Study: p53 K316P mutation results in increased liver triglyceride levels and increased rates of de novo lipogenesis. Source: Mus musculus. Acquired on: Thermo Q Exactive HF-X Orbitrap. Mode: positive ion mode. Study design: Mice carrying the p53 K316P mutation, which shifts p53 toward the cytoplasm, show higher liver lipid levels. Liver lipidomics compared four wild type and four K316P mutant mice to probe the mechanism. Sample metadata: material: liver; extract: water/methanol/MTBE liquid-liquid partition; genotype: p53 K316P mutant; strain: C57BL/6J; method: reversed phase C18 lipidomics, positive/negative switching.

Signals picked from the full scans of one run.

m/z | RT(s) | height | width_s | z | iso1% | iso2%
905.760 | 763 | 3.0e6 | 27 | - | - | -
930.772 | 763 | 1.7e6 | 11 | - | - | -
931.776 | 763 | 1.6e6 | 10 | 1 | 72 | -
845.719 | 763 | 1.6e6 | 14 | - | - | -
619.311 | 763 | 1.3e6 | 22 | - | - | -
813.550 | 763 | 1.3e6 | 10 | - | - | -
633.508 | 763 | 1.2e6 | 19 | - | - | -
565.520 | 763 | 1.2e6 | 14 | - | - | -
910.752 | 763 | 9.3e5 | 7 | - | - | -
862.696 | 763 | 6.6e5 | 11 | - | - | -
872.711 | 764 | 2.1e7 | 8 | 1 | 59 | 16
339.290 | 764 | 9.3e6 | 10 | 1 | 23 | -
808.704 | 764 | 8.5e6 | 5 | 1 | 47 | 23
341.306 | 764 | 6.1e6 | 10 | 1 | 24 | -
648.630 | 764 | 4.0e6 | 8 | 1 | 46 | -
646.651 | 764 | 2.9e6 | 7 | - | - | -
826.716 | 764 | 2.7e6 | 8 | - | - | -
698.667 | 764 | 2.3e6 | 7 | - | - | -
591.572 | 764 | 1.8e6 | 5 | - | - | -
688.623 | 764 | 1.6e6 | 8 | - | - | -
958.845 | 764 | 1.5e6 | 10 | - | - | -
1353.356 | 764 | 1.4e6 | 8 | 1 | 100 | 83
653.551 | 764 | 1.3e6 | 7 | - | - | -
632.570 | 764 | 1.1e6 | 5 | - | - | -
673.575 | 766 | 1.8e7 | 7 | - | - | -
633.583 | 766 | 1.7e7 | 10 | 1 | 47 | 10
627.536 | 766 | 1.5e7 | 16 | 1 | 41 | -
369.337 | 766 | 7.9e6 | 5 | - | - | -
668.620 | 766 | 6.9e6 | 7 | 1 | 46 | -
467.411 | 766 | 3.9e6 | 8 | 1 | 34 | -
936.768 | 766 | 3.8e6 | 15 | 1 | 45 | -
725.607 | 766 | 3.0e6 | 7 | - | - | -
720.651 | 766 | 2.5e6 | 5 | - | - | -
308.295 | 766 | 2.3e6 | 10 | - | - | -
642.604 | 766 | 2.2e6 | 7 | - | - | -
521.457 | 766 | 2.2e6 | 21 | - | - | -
1032.800 | 766 | 1.9e6 | 5 | - | - | -
643.606 | 766 | 1.8e6 | 7 | - | - | -
496.445 | 766 | 1.3e6 | 23 | - | - | -
919.680 | 766 | 1.3e6 | 12 | 1 | 85 | -
946.755 | 766 | 1.2e6 | 7 | - | - | -
663.532 | 766 | 1.1e6 | 5 | - | - | -
941.792 | 766 | 9.6e5 | 11 | - | - | -
569.458 | 766 | 9.4e5 | 7 | - | - | -
608.635 | 767 | 5.1e6 | 5 | - | - | -
935.709 | 767 | 1.9e6 | 11 | - | - | -
692.655 | 767 | 7.3e5 | 8 | - | - | -
874.786 | 768 | 2.1e7 | 6 | 1 | 57 | -
1054.299 | 768 | 1.7e7 | 6 | 1 | 95 | 97
872.771 | 768 | 1.2e7 | 6 | 1 | 63 | -
876.803 | 768 | 1.2e7 | 6 | 1 | 47 | -
900.803 | 768 | 7.9e6 | 6 | 1 | 64 | -
902.818 | 768 | 5.4e6 | 38 | 1 | 55 | -
848.771 | 768 | 4.2e6 | 10 | 1 | 50 | -
832.739 | 768 | 2.8e6 | 10 | - | - | -
1082.311 | 768 | 2.2e6 | 6 | - | - | -
524.478 | 768 | 1.5e6 | 19 | - | - | -
740.523 | 768 | 1.2e6 | 25 | - | - | -
908.781 | 768 | 1.0e6 | 15 | - | - | -
649.520 | 768 | 9.4e5 | 19 | - | - | -
465.395 | 770 | 6.5e6 | 10 | 1 | 36 | -
659.595 | 770 | 5.5e6 | 5 | 1 | 44 | -
1128.856 | 770 | 3.9e6 | 7 | 1 | 75 | -
899.726 | 770 | 3.4e6 | 5 | - | - | -
397.368 | 770 | 3.0e6 | 4 | - | - | -
942.810 | 770 | 2.0e6 | 22 | 1 | 80 | -
689.570 | 771 | 1.7e7 | 15 | 1 | 46 | -
463.378 | 771 | 1.6e7 | 5 | 1 | 32 | -
767.616 | 771 | 1.4e7 | 10 | 1 | 55 | 14
731.558 | 771 | 1.3e7 | 5 | 1 | 50 | 20
439.379 | 771 | 1.1e7 | 12 | 1 | 32 | -
757.575 | 771 | 1.0e7 | 10 | - | - | -
780.708 | 771 | 4.5e6 | 11 | 1 | 49 | -
705.544 | 771 | 3.7e6 | 15 | - | - | -
794.724 | 771 | 3.6e6 | 12 | - | - | -
888.711 | 771 | 2.8e6 | 20 | - | - | -
690.677 | 771 | 2.6e6 | 7 | - | - | -
820.740 | 771 | 2.2e6 | 8 | - | - | -
1496.967 | 771 | 1.9e6 | 10 | - | - | -
806.724 | 771 | 1.9e6 | 8 | - | - | -
947.767 | 771 | 1.8e6 | 19 | - | - | -
745.633 | 771 | 1.7e6 | 30 | - | - | -
792.556 | 771 | 1.1e6 | 25 | - | - | -
940.740 | 773 | 2.9e7 | 7 | 1 | 63 | -
713.550 | 773 | 2.8e7 | 7 | 1 | 50 | -
551.504 | 773 | 2.8e7 | 8 | 1 | 40 | -
645.488 | 773 | 2.2e7 | 7 | 1 | 50 | -
777.619 | 773 | 2.1e7 | 7 | 1 | 56 | 20
603.441 | 773 | 2.0e7 | 7 | 1 | 42 | -
535.379 | 773 | 1.8e7 | 7 | 1 | 40 | -
793.633 | 773 | 1.7e7 | 7 | 1 | 46 | -
671.504 | 773 | 1.5e7 | 7 | 1 | 51 | -
577.426 | 773 | 1.4e7 | 5 | 1 | 41 | -
659.504 | 773 | 1.3e7 | 7 | 1 | 55 | -
467.316 | 773 | 1.3e7 | 7 | 1 | 34 | -
840.687 | 773 | 1.1e7 | 5 | 1 | 83 | 26
591.442 | 773 | 1.1e7 | 7 | 1 | 38 | -
763.604 | 773 | 1.1e7 | 7 | 1 | 52 | -
638.645 | 773 | 1.0e7 | 7 | 1 | 42 | -
509.364 | 773 | 9.7e6 | 7 | 1 | 33 | -
